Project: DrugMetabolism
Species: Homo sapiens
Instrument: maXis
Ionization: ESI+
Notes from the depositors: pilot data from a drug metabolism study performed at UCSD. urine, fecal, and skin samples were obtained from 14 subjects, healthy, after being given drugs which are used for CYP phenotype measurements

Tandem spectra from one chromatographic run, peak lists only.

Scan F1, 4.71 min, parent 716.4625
101.058(9)
133.086(9)
134.098(9)
145.121(11)
172.109(11)
177.081(8)
271.058(9)
301.140(8)
342.013(10)
371.164(14)
387.100(9)
454.270(9)
497.039(9)
519.215(9)
533.135(10)
537.315(9)
539.326(8)
558.340(15)
571.394(8)
623.033(11)
678.030(10)
716.461(100)

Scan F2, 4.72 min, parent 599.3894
87.041(6)
131.072(8)
193.110(7)
254.143(5)
258.160(6)
275.158(6)
288.114(5)
299.129(5)
313.154(60)
314.161(13)
319.227(9)
341.310(32)
383.219(5)
515.219(5)
540.093(5)
547.309(5)
569.519(6)
581.414(5)
596.370(9)
597.263(5)
597.325(5)
599.388(100)

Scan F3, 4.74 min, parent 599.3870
123.117(8)
174.094(7)
235.135(7)
254.162(11)
261.197(7)
270.003(10)
283.269(9)
299.146(16)
302.164(10)
313.158(63)
314.159(17)
341.309(50)
446.223(7)
470.170(9)
539.009(7)
554.150(9)
579.204(8)
593.669(7)
597.130(10)
597.595(8)
597.771(10)
599.383(100)

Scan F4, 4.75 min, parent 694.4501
87.068(6)
89.057(5)
145.120(6)
150.093(7)
165.082(5)
233.081(6)
241.048(7)
251.974(6)
281.190(6)
283.195(6)
337.100(6)
349.223(7)
363.299(6)
383.238(6)
389.256(6)
398.243(7)
483.790(6)
519.299(12)
570.992(7)
657.905(7)
690.104(6)
694.444(100)

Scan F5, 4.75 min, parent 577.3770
89.058(9)
99.078(8)
109.102(8)
133.084(14)
215.138(10)
245.086(9)
315.184(8)
317.205(7)
333.969(10)
345.230(8)
354.238(7)
387.232(9)
433.223(8)
455.151(9)
495.098(9)
505.410(11)
515.254(13)
519.282(9)
553.354(9)
564.434(10)
575.382(16)
577.371(100)

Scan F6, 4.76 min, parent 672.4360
80.947(4)
87.043(5)
103.075(5)
115.114(7)
133.085(6)
159.134(7)
173.004(4)
189.149(4)
203.171(7)
205.148(6)
230.149(5)
244.163(8)
290.197(4)
315.191(4)
349.089(5)
361.187(4)
391.229(4)
425.055(4)
444.204(4)
614.856(4)
653.024(5)
672.432(100)

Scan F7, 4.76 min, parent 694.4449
99.116(8)
147.102(7)
203.163(6)
277.220(10)
303.242(7)
315.051(8)
357.064(7)
382.010(8)
431.256(8)
436.213(6)
448.248(7)
525.037(7)
526.291(9)
555.101(7)
564.998(9)
565.944(6)
614.403(8)
615.146(7)
651.294(10)
653.454(8)
681.098(8)
694.443(100)

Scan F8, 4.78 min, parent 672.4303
101.097(5)
145.123(5)
162.112(6)
174.154(4)
191.136(5)
317.166(7)
329.159(5)
343.223(6)
445.098(7)
469.102(5)
471.321(5)
497.245(6)
499.709(4)
510.292(4)
512.080(5)
566.009(6)
585.205(5)
637.457(5)
669.920(8)
670.461(5)
670.695(5)
672.435(100)

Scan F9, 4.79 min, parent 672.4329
115.109(6)
159.136(6)
189.121(6)
193.141(11)
251.154(8)
266.176(6)
345.195(6)
361.233(6)
395.154(6)
416.060(6)
420.225(5)
453.173(7)
501.372(6)
515.231(6)
565.705(6)
602.399(7)
615.234(7)
616.219(6)
634.335(8)
635.227(6)
669.436(8)
672.436(100)

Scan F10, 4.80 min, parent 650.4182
81.029(7)
103.067(7)
133.086(8)
147.080(7)
193.128(7)
285.114(8)
315.133(8)
326.220(7)
441.077(10)
473.191(11)
476.310(8)
513.308(8)
532.123(7)
550.007(8)
585.443(7)
585.854(7)
589.411(7)
607.319(17)
621.904(7)
647.449(8)
648.451(14)
650.415(100)

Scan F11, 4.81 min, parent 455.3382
97.061(9)
144.069(9)
147.002(11)
173.096(10)
184.886(9)
192.187(11)
257.219(8)
262.204(13)
262.237(8)
264.206(9)
283.280(8)
284.292(8)
291.199(10)
301.224(8)
357.274(10)
393.196(9)
397.155(10)
401.341(15)
402.337(8)
423.216(10)
437.353(9)
455.333(100)

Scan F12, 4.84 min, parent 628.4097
87.080(13)
138.095(16)
155.015(13)
161.120(27)
175.097(15)
249.178(13)
319.247(13)
321.229(13)
325.152(15)
333.166(18)
337.232(13)
395.149(21)
455.358(24)
507.328(14)
545.325(13)
549.307(15)
565.281(15)
569.031(15)
589.346(13)
625.030(42)
625.070(22)
628.406(100)

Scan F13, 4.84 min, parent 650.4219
86.077(7)
89.057(17)
101.096(7)
116.920(8)
145.125(10)
162.903(8)
203.047(8)
258.160(9)
334.248(8)
346.243(8)
372.953(7)
410.003(13)
411.172(8)
445.160(7)
459.228(7)
467.209(8)
519.035(12)
562.466(8)
593.408(8)
608.002(7)
648.455(8)
650.419(100)

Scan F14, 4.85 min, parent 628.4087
89.057(16)
103.074(8)
147.099(9)
156.990(9)
173.116(8)
221.180(14)
249.167(10)
295.222(9)
301.151(8)
344.227(9)
380.785(10)
390.234(13)
459.361(9)
467.891(9)
499.040(8)
545.224(13)
551.319(8)
563.326(8)
573.313(9)
579.239(9)
597.383(9)
628.409(100)

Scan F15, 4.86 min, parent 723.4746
80.947(17)
90.975(10)
144.114(10)
172.107(13)
186.125(10)
191.128(11)
200.133(12)
216.917(11)
288.163(17)
307.118(12)
307.232(12)
373.719(12)
423.219(14)
563.334(15)
577.464(14)
584.941(10)
680.801(12)
697.986(10)
703.474(10)
719.774(11)
721.461(11)
723.470(100)

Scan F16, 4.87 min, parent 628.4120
131.071(9)
147.084(9)
173.148(9)
198.835(7)
210.886(9)
230.155(9)
244.168(8)
249.178(9)
319.151(10)
329.208(8)
337.217(7)
343.128(11)
432.260(7)
433.103(8)
440.263(9)
463.111(9)
544.447(7)
549.304(8)
589.437(7)
625.416(10)
626.460(8)
628.405(100)

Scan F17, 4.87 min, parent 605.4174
109.101(69)
189.146(47)
259.220(52)
263.187(45)
299.132(100)
305.127(40)
310.872(64)
343.210(50)
345.130(67)
390.206(64)
427.782(69)
443.352(43)
447.968(53)
468.127(64)
487.271(45)
489.321(47)
539.301(52)
546.317(52)
562.596(86)
569.311(52)
575.090(45)
605.413(90)

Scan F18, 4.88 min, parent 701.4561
89.056(5)
101.058(7)
147.094(5)
159.109(5)
159.138(14)
191.127(5)
270.947(5)
317.210(9)
321.240(8)
361.236(5)
417.242(6)
587.245(6)
609.853(6)
643.956(5)
644.015(32)
645.025(5)
648.291(6)
666.154(7)
698.427(9)
698.947(6)
699.471(9)
701.457(100)

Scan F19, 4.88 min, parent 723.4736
147.102(50)
175.135(41)
189.147(41)
209.136(55)
288.179(68)
309.143(53)
310.171(49)
319.170(43)
340.150(38)
365.214(50)
406.073(38)
460.248(43)
473.119(61)
479.343(50)
484.034(47)
502.725(47)
535.748(66)
549.299(50)
606.893(43)
661.345(61)
672.254(49)
721.487(100)

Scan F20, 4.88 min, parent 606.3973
147.102(16)
159.142(17)
173.140(17)
177.123(12)
202.169(14)
209.155(11)
241.077(15)
263.162(14)
280.931(11)
321.118(14)
337.244(12)
347.202(13)
358.168(12)
369.249(11)
399.339(11)
499.099(12)
559.198(13)
574.537(11)
591.730(12)
604.334(12)
604.403(12)
606.396(100)

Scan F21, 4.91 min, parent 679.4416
87.043(8)
101.057(7)
115.080(7)
147.101(9)
327.227(7)
340.228(9)
343.236(11)
353.286(12)
357.212(7)
393.074(7)
442.720(7)
491.172(7)
547.489(9)
579.356(7)
599.389(8)
641.321(7)
662.403(7)
676.455(7)
676.495(12)
677.401(8)
677.458(14)
679.444(100)

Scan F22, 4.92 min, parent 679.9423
82.945(8)
87.042(8)
94.070(10)
133.085(9)
189.144(7)
191.149(7)
273.699(8)
333.032(15)
381.361(11)
421.112(7)
453.113(9)
519.658(11)
543.115(7)
551.398(12)
612.253(9)
642.025(7)
676.472(12)
676.949(9)
677.467(14)
678.069(8)
678.437(8)
679.939(100)

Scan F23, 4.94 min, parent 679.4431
87.079(13)
131.084(12)
145.106(10)
238.151(12)
245.135(10)
259.206(11)
279.079(12)
308.969(13)
319.218(13)
351.855(10)
407.834(10)
493.903(10)
550.141(10)
574.211(10)
591.003(10)
637.205(12)
648.215(13)
655.413(11)
676.430(21)
676.901(16)
677.457(11)
679.444(100)

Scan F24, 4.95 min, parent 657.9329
129.091(11)
131.107(15)
147.101(9)
158.095(16)
173.158(10)
175.132(13)
213.997(10)
314.963(10)
343.232(9)
352.217(13)
443.316(9)
538.339(8)
586.029(10)
592.439(10)
597.082(9)
597.507(11)
599.074(8)
627.881(9)
636.514(8)
654.948(11)
655.554(9)
657.927(100)

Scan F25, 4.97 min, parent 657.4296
106.034(9)
115.073(10)
165.112(11)
194.107(12)
261.205(19)
291.182(13)
307.166(8)
316.775(8)
349.126(11)
361.231(11)
483.264(7)
537.090(9)
575.407(7)
587.269(7)
587.312(8)
587.515(11)
593.229(9)
612.183(8)
615.207(9)
640.045(11)
655.409(9)
657.430(100)

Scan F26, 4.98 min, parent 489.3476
227.192(7)
233.132(8)
253.220(10)
253.258(7)
268.210(7)
283.280(7)
301.220(8)
322.241(8)
341.243(15)
355.264(9)
373.210(6)
377.278(7)
409.342(12)
410.195(7)
437.354(7)
445.372(7)
453.250(10)
471.340(11)
472.365(6)
487.259(6)
487.340(100)
489.353(34)

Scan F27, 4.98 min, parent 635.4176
80.944(9)
145.101(10)
173.161(10)
175.025(10)
217.178(8)
237.153(10)
330.846(8)
332.221(12)
403.330(8)
445.216(8)
465.990(8)
488.870(12)
503.318(8)
515.406(13)
575.193(8)
575.348(11)
582.271(8)
632.425(14)
633.201(9)
633.430(26)
633.470(30)
635.421(100)

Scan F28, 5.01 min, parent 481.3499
127.117(8)
163.145(6)
167.144(9)
263.236(8)
314.903(6)
337.232(9)
339.257(14)
349.200(7)
377.320(7)
405.336(6)
413.333(9)
418.385(7)
423.349(17)
443.356(9)
447.349(9)
461.323(10)
463.348(11)
467.375(12)
469.197(6)
479.363(18)
479.398(11)
481.349(100)

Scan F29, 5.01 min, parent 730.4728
87.025(55)
87.044(63)
87.077(52)
115.075(47)
203.128(55)
256.085(68)
339.083(45)
447.121(52)
447.270(55)
471.388(45)
499.223(57)
524.111(47)
525.315(45)
541.287(48)
592.381(52)
630.686(58)
693.369(53)
710.701(45)
726.634(45)
728.008(55)
728.501(100)
728.604(55)

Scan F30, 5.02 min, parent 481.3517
115.963(5)
121.100(3)
123.121(3)
163.116(3)
165.127(7)
209.131(3)
241.053(3)
289.264(3)
313.263(4)
337.234(4)
339.247(14)
340.253(11)
347.258(5)
411.325(3)
415.334(3)
417.050(4)
448.353(4)
467.381(3)
479.257(3)
479.338(9)
479.366(10)
481.351(100)

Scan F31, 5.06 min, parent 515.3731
97.103(8)
157.157(8)
164.921(10)
278.257(7)
279.244(8)
298.120(10)
342.320(8)
363.191(12)
367.944(7)
389.253(7)
401.242(9)
405.293(13)
407.304(10)
436.352(8)
465.363(10)
483.390(15)
497.378(8)
501.398(22)
502.395(11)
513.353(43)
513.501(11)
515.371(100)

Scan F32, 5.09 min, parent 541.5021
101.040(5)
117.041(6)
130.091(6)
140.901(5)
177.167(7)
203.236(6)
235.162(6)
262.122(6)
269.147(8)
289.217(6)
303.262(5)
313.294(10)
319.167(7)
366.154(6)
378.027(6)
393.300(6)
474.280(6)
487.263(5)
503.281(6)
506.437(6)
523.493(6)
541.499(100)

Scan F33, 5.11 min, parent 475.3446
149.131(4)
198.956(6)
201.175(7)
267.273(5)
268.965(6)
293.217(5)
328.229(5)
338.170(5)
357.289(10)
364.258(5)
396.947(5)
398.226(5)
431.352(5)
438.783(5)
439.279(8)
440.283(5)
452.306(7)
459.354(7)
473.258(6)
473.317(5)
473.369(12)
475.344(100)

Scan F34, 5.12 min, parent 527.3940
125.058(9)
139.078(15)
155.144(11)
275.261(9)
290.215(10)
301.213(8)
305.247(10)
326.289(10)
331.182(10)
363.257(10)
375.040(11)
380.284(10)
386.324(11)
413.164(9)
433.935(8)
449.382(10)
461.058(9)
470.379(9)
507.288(20)
524.604(9)
525.329(25)
527.395(100)

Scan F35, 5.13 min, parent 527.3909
123.043(11)
145.120(12)
170.009(13)
195.134(9)
218.084(10)
249.101(10)
333.241(11)
380.391(11)
386.292(10)
405.216(13)
415.155(12)
457.238(10)
469.317(10)
480.240(9)
493.294(16)
507.389(12)
510.519(14)
511.343(11)
511.484(9)
525.306(14)
525.442(9)
527.394(100)

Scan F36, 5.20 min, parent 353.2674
77.000(6)
97.044(3)
97.087(3)
113.079(6)
127.087(4)
163.151(4)
176.142(3)
189.159(4)
230.039(3)
303.277(5)
311.139(3)
311.197(5)
313.295(11)
331.078(4)
331.306(40)
332.266(4)
332.308(7)
335.306(11)
336.304(4)
349.331(3)
351.251(4)
353.270(100)

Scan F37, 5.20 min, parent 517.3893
89.059(9)
187.150(13)
221.154(12)
290.144(9)
323.290(9)
341.226(10)
365.252(9)
371.289(16)
391.276(10)
391.354(13)
405.295(13)
417.310(10)
431.179(9)
463.345(10)
483.379(12)
485.360(9)
499.387(41)
500.376(9)
501.409(16)
514.352(22)
515.248(9)
515.373(100)

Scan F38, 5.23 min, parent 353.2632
77.003(9)
93.037(15)
99.062(8)
113.077(22)
117.072(18)
121.069(10)
131.089(10)
147.081(12)
153.155(9)
227.180(9)
257.237(12)
277.251(9)
277.986(9)
310.294(10)
312.690(9)
313.292(41)
331.303(100)
333.236(8)
333.324(11)
335.292(9)
336.930(8)
350.314(9)

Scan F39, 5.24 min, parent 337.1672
153.018(14)
165.028(17)
169.021(9)
171.002(11)
171.031(9)
174.986(9)
184.985(8)
185.009(21)
193.057(12)
197.047(9)
199.002(23)
201.003(14)
213.022(8)
225.046(8)
229.042(9)
239.063(14)
243.056(9)
256.090(8)
290.160(11)
333.146(10)
335.149(9)
337.170(100)

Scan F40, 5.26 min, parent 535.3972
169.120(2)
179.181(2)
219.135(6)
235.072(2)
245.223(2)
294.239(3)
309.206(3)
337.237(3)
339.252(78)
340.255(26)
401.347(2)
407.330(3)
481.362(2)
497.326(2)
501.391(3)
503.427(2)
517.372(2)
519.397(4)
532.368(5)
533.329(3)
533.381(42)
535.398(100)

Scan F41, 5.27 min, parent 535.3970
125.095(3)
129.058(2)
189.163(2)
219.140(3)
279.236(3)
283.188(6)
293.250(3)
339.253(51)
340.259(4)
348.153(2)
379.286(2)
387.326(3)
433.352(2)
476.025(2)
502.402(2)
503.405(2)
519.411(4)
521.417(6)
532.359(3)
533.295(3)
533.381(42)
535.397(100)

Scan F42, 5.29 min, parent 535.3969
129.091(4)
157.130(4)
219.140(4)
279.231(7)
311.270(6)
331.260(4)
339.252(48)
340.210(5)
340.256(10)
347.318(5)
359.302(5)
483.378(5)
498.386(4)
502.286(4)
503.400(6)
517.400(4)
519.417(8)
521.421(7)
532.363(7)
533.179(4)
533.386(37)
535.398(100)

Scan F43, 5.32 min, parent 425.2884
80.951(8)
123.040(6)
152.155(7)
156.151(9)
187.146(6)
215.111(9)
215.175(6)
247.210(7)
265.225(7)
276.871(6)
290.221(4)
293.246(9)
377.344(10)
380.220(11)
382.319(8)
387.287(11)
387.324(16)
404.367(11)
405.336(12)
411.311(5)
425.287(100)

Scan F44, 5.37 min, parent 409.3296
153.126(4)
160.128(8)
181.068(5)
265.219(6)
273.093(7)
295.243(4)
303.228(7)
351.225(8)
353.293(10)
356.214(3)
369.218(10)
371.161(5)
373.304(4)
393.332(7)
407.289(5)
409.331(100)

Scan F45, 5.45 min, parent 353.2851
109.103(26)
114.084(22)
116.970(18)
127.092(48)
129.070(20)
131.089(26)
135.081(20)
207.176(18)
210.188(20)
243.073(20)
249.104(19)
261.260(17)
272.875(18)
309.328(18)
310.313(26)
313.297(25)
328.179(21)
331.168(21)
331.184(23)
331.303(100)
333.177(27)
351.225(26)

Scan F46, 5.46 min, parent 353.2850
77.003(100)
95.011(57)
99.065(38)
113.075(45)
127.150(29)
129.090(45)
141.110(30)
147.084(30)
148.089(31)
169.051(30)
173.135(32)
186.994(35)
191.001(27)
200.032(31)
249.124(25)
295.280(29)
313.294(63)
319.307(45)
329.182(31)
331.312(91)
332.283(35)
351.205(48)

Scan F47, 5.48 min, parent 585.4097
137.058(2)
139.112(2)
249.198(2)
270.153(2)
271.149(3)
299.140(11)
309.209(2)
327.231(3)
337.234(4)
359.216(3)
361.233(100)
362.237(19)
363.234(3)
443.319(2)
539.173(2)
565.388(2)
567.400(2)
582.361(3)
582.403(3)
583.278(5)
583.386(5)
585.412(96)

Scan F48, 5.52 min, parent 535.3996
123.120(20)
134.106(9)
158.994(8)
165.168(11)
175.112(11)
221.152(11)
242.206(10)
253.144(13)
254.174(10)
255.157(97)
269.073(8)
277.219(34)
295.233(13)
314.128(11)
394.327(8)
494.344(16)
495.330(9)
497.316(11)
497.427(9)
533.383(39)
533.457(11)
535.396(100)

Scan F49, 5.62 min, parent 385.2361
100.085(100)
131.002(80)
165.188(41)
179.108(65)
184.168(49)
268.894(45)
275.197(43)
281.116(51)
296.104(45)
321.316(53)
324.790(59)
338.346(57)
338.872(35)
339.179(37)
345.231(55)
351.286(78)
382.333(45)
383.211(59)
383.276(63)
383.302(65)

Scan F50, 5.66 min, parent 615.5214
267.932(12)
277.224(12)
281.246(12)
282.238(20)
283.090(11)
296.232(26)
299.259(72)
300.255(20)
335.218(45)
336.232(16)
337.234(100)
338.247(14)
339.247(19)
351.307(12)
487.302(11)
558.147(13)
559.327(15)
577.350(18)
577.434(13)
578.497(14)
612.423(14)
613.444(80)

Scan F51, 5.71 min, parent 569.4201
191.141(5)
255.234(8)
271.233(6)
277.218(11)
279.233(7)
279.278(6)
281.246(16)
284.316(5)
299.207(5)
299.269(8)
310.311(8)
311.301(10)
330.248(5)
379.771(5)
503.328(5)
531.447(5)
533.451(6)
535.333(5)
551.456(11)
566.577(26)
567.050(5)
569.415(100)

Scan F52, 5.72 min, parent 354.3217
77.000(9)
95.015(21)
97.048(7)
97.107(7)
99.063(20)
125.075(8)
131.088(9)
149.103(8)
161.011(7)
167.130(11)
275.243(8)
291.079(7)
313.294(16)
314.295(18)
330.126(7)
331.308(100)
332.255(7)
332.312(23)
333.307(7)
335.297(10)
337.120(10)
349.310(8)

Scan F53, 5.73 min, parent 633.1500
213.118(3)
223.062(4)
224.070(3)
225.061(6)
266.998(3)
297.081(3)
299.083(4)
309.207(3)
355.072(4)
355.782(3)
356.071(4)
357.069(8)
358.064(3)
359.025(3)
371.098(6)
372.101(6)
373.107(10)
394.198(3)
447.123(5)
593.354(3)
631.452(9)
633.150(100)

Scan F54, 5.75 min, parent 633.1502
87.982(5)
149.042(7)
223.070(5)
223.171(5)
293.760(5)
331.102(14)
332.106(11)
343.106(10)
353.232(8)
355.069(10)
357.070(11)
359.032(4)
371.127(6)
373.101(7)
615.445(10)
617.398(4)
629.427(6)
630.234(6)
630.442(9)
631.237(4)
631.459(37)
633.150(100)

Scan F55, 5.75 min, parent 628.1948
223.067(23)
225.043(32)
267.001(22)
268.007(11)
281.053(19)
285.019(10)
331.103(100)
332.109(35)
343.104(48)
344.108(12)
355.068(91)
356.071(26)
357.064(11)
359.033(10)
371.106(31)
372.103(27)
445.114(16)
447.133(11)
589.497(9)
625.328(10)
625.379(12)
625.437(10)

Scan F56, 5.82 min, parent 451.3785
97.061(5)
115.111(6)
121.061(5)
189.165(7)
191.180(6)
268.120(6)
270.223(8)
303.800(5)
307.317(7)
314.942(6)
323.149(5)
363.247(8)
382.335(5)
405.184(7)
405.385(6)
406.868(5)
431.387(5)
433.307(6)
449.198(5)
449.251(11)
449.361(9)
451.376(100)

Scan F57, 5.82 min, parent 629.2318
198.081(6)
204.006(7)
253.149(7)
299.063(7)
329.078(6)
331.105(100)
332.107(19)
343.099(21)
357.187(6)
371.106(10)
372.095(6)
391.187(6)
393.192(8)
427.299(6)
481.154(7)
548.283(6)
567.323(7)
593.266(9)
595.434(8)
608.432(7)
627.325(8)
629.235(38)

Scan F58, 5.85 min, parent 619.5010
267.941(1)
269.934(1)
274.931(2)
289.939(2)
311.944(2)
331.956(3)
335.221(2)
337.237(12)
338.238(2)
339.251(14)
340.253(4)
393.972(2)
413.977(2)
455.987(5)
475.994(3)
477.989(6)
478.972(1)
540.005(12)
558.013(5)
561.345(1)
616.466(3)
617.475(100)

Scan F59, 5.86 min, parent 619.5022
185.012(2)
227.925(2)
228.911(2)
229.925(2)
247.935(3)
269.942(3)
311.950(2)
331.954(2)
337.236(19)
338.233(2)
339.252(17)
340.255(4)
351.963(3)
393.972(5)
413.975(3)
415.977(4)
455.985(2)
477.995(3)
540.007(18)
541.008(5)
616.465(5)
617.475(100)

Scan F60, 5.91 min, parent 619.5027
229.922(4)
267.943(7)
269.936(4)
289.945(5)
309.955(3)
331.955(5)
335.221(4)
337.236(7)
339.252(46)
340.251(7)
349.963(4)
351.959(4)
393.970(8)
411.985(3)
413.972(5)
455.994(4)
477.985(19)
540.007(33)
541.006(8)
558.021(8)
616.457(4)
617.473(100)
